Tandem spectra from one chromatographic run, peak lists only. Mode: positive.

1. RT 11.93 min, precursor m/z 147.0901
104.010 10, 106.005 7, 106.067 4, 107.086 8, 118.065 8, 120.080 10, 122.102 8, 123.966 9, 124.019 6, 124.960 7, 131.965 8, 132.084 7, 134.097 25, 135.104 100, 136.108 11, 144.978 11, 147.087 18

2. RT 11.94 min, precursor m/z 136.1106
117.959 5, 120.081 6, 121.088 26, 121.134 3, 122.086 5, 134.096 4, 136.112 100

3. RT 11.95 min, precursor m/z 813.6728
184.073 100, 185.076 7, 262.917 7, 268.034 6, 380.826 5, 387.253 5, 397.856 4, 425.283 7, 443.245 6, 473.069 4, 490.269 5, 588.817 5, 592.803 6, 607.439 6, 607.547 6, 644.009 7, 696.168 4, 745.148 5, 810.384 5, 810.580 5, 810.642 4, 810.979 5

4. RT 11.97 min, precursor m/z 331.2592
91.053 11, 121.099 12, 129.073 10, 133.102 10, 145.103 13, 149.129 10, 163.149 14, 171.117 10, 189.133 10, 189.158 12, 191.142 11, 193.122 23, 203.177 12, 207.133 10, 209.154 10, 218.198 11, 237.186 11, 249.191 11, 251.110 11, 275.201 12, 313.294 12, 331.263 100

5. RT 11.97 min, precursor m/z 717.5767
184.073 100, 184.106 7, 185.150 7, 201.961 7, 211.006 10, 235.103 7, 278.273 7, 288.106 7, 307.002 6, 384.281 7, 384.759 8, 485.100 7, 502.681 8, 514.873 7, 539.224 8, 572.978 6, 574.532 7, 576.549 14, 588.778 6, 635.428 7, 651.375 7, 685.487 7

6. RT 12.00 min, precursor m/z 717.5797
125.000 21, 174.955 12, 184.073 100, 185.073 20, 212.158 12, 215.026 17, 226.951 14, 236.971 14, 240.961 11, 348.830 12, 375.219 12, 396.928 13, 398.774 13, 427.169 14, 467.802 15, 505.218 16, 587.205 16, 607.178 14, 644.000 16, 665.069 14, 665.161 13, 715.993 13

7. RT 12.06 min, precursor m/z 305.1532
154.049 9, 200.879 8, 218.142 10, 234.106 11, 239.164 12, 269.862 8, 271.040 8, 303.248 10, 305.158 100

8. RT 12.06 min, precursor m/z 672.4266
89.061 13, 226.952 15, 243.936 9, 247.161 16, 270.867 10, 273.177 13, 281.156 13, 318.909 9, 381.269 10, 390.975 10, 397.916 14, 402.866 11, 438.956 18, 488.864 13, 502.346 11, 555.262 13, 585.412 13, 616.240 9, 618.980 13, 628.978 9, 670.552 11, 672.435 100

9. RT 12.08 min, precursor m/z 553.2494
128.953 8, 229.085 5, 250.253 6, 260.930 5, 265.959 6, 280.899 5, 286.120 6, 288.887 8, 297.179 5, 330.912 6, 392.898 6, 404.829 8, 411.266 8, 419.194 7, 420.189 6, 426.318 6, 472.900 8, 550.631 8, 551.241 5, 551.288 7, 551.662 7, 553.256 100

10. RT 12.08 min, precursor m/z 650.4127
129.069 80, 133.083 90, 135.000 95, 218.919 72, 226.954 68, 272.960 77, 318.909 93, 333.255 75, 372.214 77, 413.934 72, 485.280 75, 490.048 75, 494.902 73, 499.904 82, 513.803 85, 607.757 78, 632.657 70, 647.437 80, 647.951 100, 648.433 85, 648.493 68, 648.589 88

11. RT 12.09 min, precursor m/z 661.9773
134.998 9, 141.167 12, 158.967 9, 178.112 9, 262.943 10, 266.915 10, 314.923 13, 330.919 14, 344.912 14, 450.333 12, 524.778 12, 530.868 10, 533.173 9, 553.261 9, 554.257 12, 554.320 10, 569.354 9, 628.928 14, 658.924 13, 659.400 11, 659.980 100, 661.984 10

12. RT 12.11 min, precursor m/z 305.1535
116.973 5, 188.010 8, 189.166 5, 214.895 7, 220.935 4, 261.142 4, 264.051 10, 265.113 6, 275.112 7, 283.105 7, 284.127 8, 290.163 8, 294.116 7, 302.721 6, 305.156 100

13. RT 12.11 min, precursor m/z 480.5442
217.934 10, 260.946 7, 389.941 5, 415.227 5, 435.220 5, 459.745 14, 480.548 100

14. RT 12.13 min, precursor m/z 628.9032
155.066 11, 243.023 9, 262.921 12, 268.259 10, 274.868 9, 282.201 10, 288.924 11, 387.312 12, 471.935 12, 489.912 11, 519.158 8, 532.709 8, 559.844 8, 578.719 8, 609.741 9, 625.892 11, 625.927 10, 626.420 10, 626.512 9, 626.923 8, 626.993 8, 628.908 100

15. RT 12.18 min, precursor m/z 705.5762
96.922 5, 104.109 8, 166.073 7, 168.175 9, 184.072 100, 185.076 23, 292.208 5, 308.288 6, 310.317 6, 313.276 5, 372.917 6, 388.237 8, 400.815 7, 430.925 6, 441.319 8, 466.959 5, 513.731 6, 563.541 27, 564.537 15, 606.889 8, 645.982 6, 703.572 20

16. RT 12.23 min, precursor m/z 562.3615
173.078 6, 174.082 6, 228.221 7, 274.178 6, 279.220 5, 281.997 6, 308.008 5, 313.304 5, 332.086 5, 333.756 8, 391.306 5, 475.335 6, 488.411 7, 503.346 4, 512.293 6, 525.355 5, 559.417 6, 559.788 6, 559.896 7, 560.379 10, 560.408 12, 562.366 100

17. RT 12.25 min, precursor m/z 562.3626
173.077 7, 184.074 7, 184.887 6, 187.050 9, 193.103 6, 304.108 7, 326.006 7, 352.901 6, 356.912 6, 365.320 8, 377.211 8, 491.133 7, 515.835 6, 519.258 7, 535.906 8, 559.420 20, 559.508 13, 559.567 8, 559.868 8, 560.423 24, 560.517 8, 562.365 100

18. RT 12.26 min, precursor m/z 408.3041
136.074 12, 150.089 26, 152.067 11, 180.098 14, 184.072 27, 192.134 14, 220.169 29, 221.173 81, 222.181 21, 236.162 24, 236.194 11, 237.172 12, 250.176 100, 251.177 17, 262.063 11, 264.263 36, 266.174 73, 267.185 17, 363.324 13, 398.342 16, 406.292 27, 408.305 14

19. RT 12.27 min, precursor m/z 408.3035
108.043 7, 136.071 10, 150.089 9, 164.107 9, 178.121 11, 179.128 8, 180.100 6, 184.075 11, 192.138 7, 206.152 14, 220.163 8, 221.175 63, 222.178 8, 236.161 18, 248.160 12, 250.178 100, 251.182 21, 264.270 7, 266.172 38, 267.177 10, 362.303 7, 406.294 24

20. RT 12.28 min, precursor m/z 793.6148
94.029 10, 136.075 12, 137.080 7, 164.104 6, 178.117 10, 180.102 8, 206.155 10, 221.173 25, 222.177 11, 250.177 39, 251.179 9, 252.866 7, 266.173 22, 362.302 19, 363.302 7, 406.292 9, 408.306 100, 409.311 17, 525.882 7, 659.256 6, 727.553 7, 789.612 8

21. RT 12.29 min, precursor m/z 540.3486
144.000 8, 173.148 9, 200.956 7, 223.983 7, 262.950 8, 281.092 7, 339.159 7, 352.964 7, 371.297 9, 398.380 7, 417.045 7, 424.844 8, 455.832 8, 474.940 8, 479.318 8, 479.349 6, 514.367 7, 537.580 8, 538.549 7, 538.596 13, 538.799 11, 540.355 100

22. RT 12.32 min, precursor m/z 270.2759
145.096 5, 149.131 11, 175.147 5, 189.138 3, 191.142 5, 227.017 5, 229.214 7, 230.219 5, 231.928 4, 239.151 6, 254.289 6, 268.041 4, 268.178 6, 270.278 100

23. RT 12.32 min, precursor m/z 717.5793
97.102 12, 104.104 9, 137.139 17, 160.075 10, 184.072 100, 185.073 15, 206.086 11, 244.979 9, 352.901 9, 447.899 9, 467.308 16, 539.413 10, 573.493 12, 574.551 9, 578.503 9, 623.688 10, 635.418 11, 656.245 13, 695.475 10, 700.818 10, 714.918 12, 717.589 55

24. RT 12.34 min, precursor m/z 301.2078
95.089 5, 109.101 5, 111.077 7, 165.161 8, 166.974 7, 238.229 7, 239.235 7, 240.242 8, 244.204 6, 255.179 6, 257.115 6, 257.255 10, 258.248 39, 259.250 9, 275.264 8, 276.266 9, 282.185 6, 285.104 9, 299.124 7, 299.158 5, 299.347 6, 301.211 100

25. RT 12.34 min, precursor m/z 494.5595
150.130 4, 184.074 4, 217.109 5, 218.104 4, 242.282 4, 270.316 6, 301.217 3, 302.209 3, 334.207 3, 351.321 4, 364.278 4, 393.221 3, 428.314 4, 437.273 3, 441.261 3, 456.261 4, 457.414 4, 475.027 3, 485.337 4, 491.459 4, 492.538 3, 494.565 100

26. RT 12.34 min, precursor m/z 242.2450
98.093 9, 124.120 10, 135.010 8, 181.169 6, 195.049 8, 198.110 10, 203.141 9, 214.108 10, 240.162 8, 240.195 52, 242.249 100

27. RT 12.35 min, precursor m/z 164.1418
94.067 9, 120.081 9, 124.074 7, 134.097 39, 135.103 63, 136.059 8, 136.103 9, 138.096 14, 145.086 8, 147.090 6, 148.111 15, 149.117 18, 153.970 10, 162.129 8, 164.143 100

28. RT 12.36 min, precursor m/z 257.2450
95.089 5, 97.042 6, 102.065 6, 103.074 6, 107.088 8, 117.088 11, 119.088 6, 125.022 6, 125.099 6, 137.136 7, 139.113 5, 149.122 6, 149.139 5, 157.128 5, 163.152 6, 171.172 5, 173.155 12, 177.160 5, 187.166 12, 215.205 8, 219.211 5, 257.247 100

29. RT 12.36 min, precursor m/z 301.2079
95.085 6, 96.085 7, 98.062 7, 109.103 4, 132.994 6, 137.132 5, 139.146 6, 168.152 5, 172.142 7, 184.884 7, 216.195 6, 229.021 4, 240.236 15, 257.246 12, 258.248 28, 258.283 8, 259.253 6, 274.159 6, 276.262 3, 299.116 4, 299.227 5, 301.212 100

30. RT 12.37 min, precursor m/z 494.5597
209.111 3, 217.102 4, 218.110 2, 219.005 4, 234.865 3, 240.270 3, 242.286 3, 284.332 3, 313.167 2, 389.815 3, 391.140 3, 413.363 3, 427.145 3, 427.215 3, 428.120 3, 433.366 2, 437.227 3, 438.198 3, 450.320 3, 455.679 3, 492.546 3, 494.564 100

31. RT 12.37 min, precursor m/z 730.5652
125.002 17, 141.158 9, 150.122 11, 184.073 100, 185.081 8, 196.866 7, 301.208 7, 308.295 10, 323.281 8, 364.225 7, 365.289 8, 454.180 8, 587.530 7, 589.557 70, 590.554 27, 591.578 14, 668.519 8, 670.500 7, 727.559 19, 728.526 7, 728.589 8, 730.574 28

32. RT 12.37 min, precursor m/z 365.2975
155.019 12, 158.967 10, 181.075 14, 184.066 13, 184.895 10, 195.049 12, 215.061 11, 243.107 10, 257.236 11, 262.288 10, 264.267 8, 281.119 11, 295.883 8, 297.234 9, 324.191 9, 331.187 10, 346.274 14, 363.177 11, 363.211 9, 363.310 8, 365.301 100

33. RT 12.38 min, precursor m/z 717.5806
125.000 11, 136.108 10, 184.073 100, 184.884 10, 185.074 29, 186.077 11, 195.005 9, 295.213 11, 306.277 11, 403.333 11, 418.310 11, 475.088 11, 575.503 10, 625.524 15, 629.108 11, 647.407 11, 653.001 12, 673.503 10, 709.771 10, 711.979 12, 715.190 10, 717.588 49

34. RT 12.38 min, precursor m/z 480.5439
109.974 6, 133.983 7, 173.080 5, 184.890 5, 217.109 7, 223.097 6, 242.286 6, 256.296 6, 291.127 5, 295.189 7, 313.364 8, 327.892 5, 331.205 5, 365.202 7, 381.343 8, 421.111 6, 436.840 6, 446.300 8, 477.359 6, 477.407 6, 478.876 6, 480.549 100

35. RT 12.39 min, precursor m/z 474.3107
135.000 8, 182.078 5, 199.126 6, 200.953 7, 221.133 6, 221.178 5, 222.173 6, 233.190 6, 250.180 6, 266.179 8, 287.158 6, 301.794 5, 336.938 5, 382.801 5, 401.457 5, 430.334 6, 431.173 6, 463.328 8, 471.797 5, 472.329 8, 472.360 12, 474.315 100

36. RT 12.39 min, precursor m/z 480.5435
129.984 6, 150.122 9, 198.924 8, 217.106 6, 236.163 6, 242.276 9, 243.290 9, 256.305 5, 270.312 10, 325.981 7, 381.183 6, 412.862 6, 436.778 6, 450.350 5, 456.138 7, 474.316 4, 477.364 4, 478.399 3, 478.482 6, 480.550 100

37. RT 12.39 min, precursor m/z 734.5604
125.001 7, 150.088 6, 157.098 6, 158.962 6, 174.082 5, 184.073 100, 185.074 11, 216.924 6, 262.924 6, 391.904 5, 408.303 6, 441.294 6, 496.830 6, 544.500 5, 589.552 13, 590.557 16, 592.586 6, 730.523 6, 731.607 16, 732.447 12, 732.592 17, 734.570 32

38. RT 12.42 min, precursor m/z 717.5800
98.982 5, 158.969 6, 174.957 7, 184.074 100, 185.076 11, 186.072 5, 221.172 5, 244.976 6, 362.923 6, 409.315 5, 439.920 7, 506.346 5, 563.376 6, 573.469 5, 575.547 5, 577.523 5, 582.879 5, 621.791 5, 674.174 6, 715.504 5, 715.583 6, 717.585 33

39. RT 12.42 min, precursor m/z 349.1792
149.025 10, 150.125 8, 164.142 11, 173.985 8, 181.161 8, 184.078 12, 189.971 8, 191.084 11, 199.865 8, 240.248 11, 281.894 8, 293.107 9, 311.233 13, 346.322 5, 349.183 100

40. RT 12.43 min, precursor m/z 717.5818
106.966 6, 115.964 7, 129.988 8, 135.001 7, 184.073 100, 185.075 13, 228.952 7, 265.959 6, 320.870 6, 331.205 6, 354.870 6, 375.940 7, 377.253 8, 380.302 6, 416.911 6, 418.278 7, 420.871 6, 448.934 7, 575.526 6, 612.408 7, 631.376 6, 717.588 28

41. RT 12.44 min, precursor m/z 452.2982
162.109 11, 163.116 8, 185.104 6, 315.022 10, 359.255 6, 371.171 7, 385.180 8, 389.701 6, 409.009 8, 409.311 5, 413.264 5, 417.326 7, 435.382 8, 441.817 6, 449.427 4, 450.286 7, 450.325 6, 452.302 100

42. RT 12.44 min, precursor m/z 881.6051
200.950 10, 208.950 10, 217.943 10, 236.163 10, 270.975 15, 277.089 9, 278.968 11, 313.273 10, 336.847 9, 475.839 9, 494.560 18, 496.834 9, 509.158 11, 527.412 9, 542.464 10, 548.777 12, 553.168 11, 553.243 9, 617.852 10, 624.862 12, 863.783 10, 881.614 100

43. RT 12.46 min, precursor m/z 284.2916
94.073 1, 100.073 1, 102.089 2, 111.083 1, 117.109 1, 121.101 1, 133.067 1, 154.131 1, 163.116 1, 178.984 1, 201.193 1, 214.219 2, 215.219 1, 222.865 1, 253.097 1, 260.175 1, 268.301 1, 272.067 1, 276.967 1, 282.312 1, 282.780 1, 284.295 100

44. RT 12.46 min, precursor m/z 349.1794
149.112 8, 175.113 10, 184.852 5, 185.074 10, 230.192 9, 264.260 9, 306.277 26, 320.888 7, 347.165 12, 347.297 9, 349.180 100

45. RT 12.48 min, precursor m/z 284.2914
100.088 4, 107.094 4, 116.105 3, 121.102 3, 125.098 3, 140.115 3, 141.170 3, 163.147 4, 167.144 4, 177.163 5, 181.162 3, 181.196 4, 195.169 3, 222.960 3, 225.236 4, 229.130 4, 247.248 5, 248.246 3, 265.249 4, 266.249 3, 282.278 3, 284.295 100

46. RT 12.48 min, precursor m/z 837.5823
133.983 14, 146.981 37, 147.984 12, 184.074 38, 226.954 12, 234.103 17, 252.265 12, 337.936 13, 437.211 12, 442.885 12, 463.204 15, 507.220 12, 651.579 15, 652.524 15, 652.601 30, 653.602 47, 702.898 16, 704.786 12, 776.592 18, 778.606 24, 835.667 79, 837.589 100

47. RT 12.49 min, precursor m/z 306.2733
100.072 61, 139.000 57, 156.886 52, 258.861 35, 304.303 100, 306.270 67

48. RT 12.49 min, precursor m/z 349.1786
125.002 9, 137.132 7, 170.997 9, 184.076 7, 258.854 8, 264.275 6, 269.300 6, 270.277 4, 303.886 5, 306.280 13, 307.254 7, 311.247 7, 345.005 3, 349.184 100

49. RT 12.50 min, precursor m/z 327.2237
121.103 8, 123.118 9, 137.132 9, 159.969 9, 167.147 10, 168.136 7, 185.158 7, 193.062 9, 226.187 9, 248.235 8, 261.128 7, 266.239 7, 266.268 9, 273.224 9, 284.294 10, 285.272 7, 285.306 10, 286.310 30, 287.313 7, 311.233 7, 325.281 11, 327.229 100

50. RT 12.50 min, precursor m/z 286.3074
111.074 5, 116.088 10, 122.104 6, 125.098 8, 126.099 4, 128.141 5, 150.135 5, 159.004 6, 164.157 6, 168.198 6, 186.202 8, 187.148 5, 205.193 4, 214.221 7, 243.231 5, 249.252 6, 266.256 8, 271.234 8, 284.299 26, 286.310 100

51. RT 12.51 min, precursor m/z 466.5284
149.132 61, 150.025 83, 184.893 90, 189.015 79, 191.982 58, 208.053 53, 219.871 64, 239.099 63, 242.289 57, 251.132 74, 284.073 51, 321.211 57, 327.233 60, 361.197 53, 384.185 54, 423.275 75, 427.186 69, 427.309 76, 427.943 68, 455.050 100, 464.202 54, 464.867 67

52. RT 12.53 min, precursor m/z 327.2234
135.005 7, 150.135 11, 158.102 6, 178.165 7, 186.153 8, 239.115 8, 240.959 8, 265.259 10, 266.249 11, 267.256 7, 284.909 5, 285.286 5, 285.793 6, 286.312 27, 287.313 7, 289.259 6, 292.031 4, 295.080 6, 310.156 7, 312.147 9, 325.231 10, 327.228 100

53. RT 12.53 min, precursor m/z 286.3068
122.100 6, 135.116 7, 154.126 7, 155.059 5, 156.986 5, 196.174 5, 198.152 6, 209.183 5, 215.172 5, 243.014 7, 246.908 5, 265.249 4, 268.302 10, 284.255 3, 284.298 16, 284.330 7, 286.311 100

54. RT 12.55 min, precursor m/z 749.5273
120.959 7, 135.116 7, 158.962 6, 164.004 8, 167.983 11, 173.078 7, 181.145 6, 184.074 12, 270.968 6, 327.230 6, 335.034 7, 352.322 7, 356.296 6, 375.289 7, 382.311 6, 390.306 6, 419.292 8, 502.908 6, 506.445 6, 694.521 9, 746.616 8, 749.535 100

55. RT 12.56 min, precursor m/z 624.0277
311.954 3, 331.956 2, 349.963 2, 351.961 5, 353.952 2, 393.970 6, 415.973 2, 455.984 6, 475.991 6, 477.988 8, 540.007 10, 558.013 6, 622.030 100, 624.034 4

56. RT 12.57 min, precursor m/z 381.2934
104.979 4, 105.071 5, 122.095 6, 167.031 5, 184.203 4, 201.023 6, 223.046 4, 295.264 4, 321.213 4, 331.288 6, 334.189 5, 338.357 4, 340.181 4, 340.226 3, 347.333 5, 354.180 4, 358.192 3, 358.237 4, 361.257 4, 379.247 4, 381.297 100

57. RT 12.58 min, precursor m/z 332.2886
107.965 14, 178.867 12, 222.865 11, 284.849 5, 311.254 8, 332.290 100

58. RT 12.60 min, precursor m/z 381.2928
95.087 2, 109.103 3, 156.149 3, 170.996 4, 184.895 2, 233.057 3, 236.108 2, 236.129 3, 239.234 2, 240.159 3, 255.236 2, 271.096 3, 274.267 4, 293.148 2, 329.321 3, 336.171 3, 339.177 3, 374.056 2, 378.185 2, 378.786 3, 379.212 3, 381.297 100

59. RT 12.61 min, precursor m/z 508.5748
171.008 9, 200.950 10, 235.915 12, 251.119 11, 303.889 6, 306.887 11, 308.895 13, 312.143 17, 381.292 11, 382.295 6, 387.281 14, 437.177 10, 444.792 7, 449.775 7, 453.544 10, 505.357 6, 506.324 11, 506.568 13, 508.581 100

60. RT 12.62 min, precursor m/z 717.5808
98.988 4, 124.997 3, 172.108 3, 173.133 3, 184.073 100, 185.074 12, 186.074 3, 226.957 4, 242.967 3, 362.840 3, 388.292 3, 517.830 3, 574.518 3, 575.495 3, 575.542 8, 577.570 3, 601.157 3, 608.881 3, 674.603 3, 699.583 3, 700.565 3, 717.589 38

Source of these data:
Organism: Streptococcus mitis
MS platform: maXis
Preparation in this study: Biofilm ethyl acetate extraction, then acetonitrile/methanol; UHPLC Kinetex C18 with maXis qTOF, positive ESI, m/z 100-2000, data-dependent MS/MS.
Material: biofilm extract
Title: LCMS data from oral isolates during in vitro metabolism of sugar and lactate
